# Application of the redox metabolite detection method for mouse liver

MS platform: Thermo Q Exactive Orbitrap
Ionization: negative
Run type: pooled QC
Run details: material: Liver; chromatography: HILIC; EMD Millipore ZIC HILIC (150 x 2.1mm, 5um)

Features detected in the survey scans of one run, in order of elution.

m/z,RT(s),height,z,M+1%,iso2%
722.163,254,9.7e4,-,-,-
219.107,254,8.8e4,-,-,-
225.186,254,6.7e4,-,-,-
842.562,254,6.5e4,-,-,-
690.159,254,5.8e4,-,-,-
288.917,254,5.2e4,-,-,-
150.002,254,5.2e4,-,-,-
163.113,254,5.0e4,-,-,-
224.083,254,4.6e4,-,-,-
258.028,254,4.5e4,-,-,-
257.240,254,4.4e4,-,-,-
663.119,254,3.8e4,-,-,-
506.948,256,3.2e5,-,-,-
818.559,256,1.5e5,1,54,-
394.923,256,1.2e5,-,-,-
662.125,256,1.0e5,-,-,-
846.593,256,7.5e4,-,-,-
130.931,256,7.1e4,-,-,-
353.201,256,6.2e4,-,-,-
113.024,256,6.0e4,-,-,-
396.934,256,5.9e4,-,-,-
307.004,256,4.6e4,-,-,-
395.941,256,4.3e4,-,-,-
496.887,256,4.3e4,-,-,-
241.145,256,3.6e4,-,-,-
259.970,256,3.5e4,-,-,-
313.165,256,2.8e4,-,-,-
117.019,257,2.7e5,-,-,-
96.977,257,1.4e5,-,-,-
306.967,257,8.4e4,-,-,-
161.009,257,8.2e4,-,-,-
145.123,257,5.8e4,-,-,-
311.296,257,3.8e4,-,-,-
394.886,257,3.3e4,-,-,-
257.933,257,3.2e4,-,-,-
278.983,257,2.8e4,-,-,-
244.986,259,3.6e4,-,-,-
395.008,259,7.6e4,-,-,-
121.041,259,6.4e4,-,-,-
507.950,259,6.1e4,-,-,-
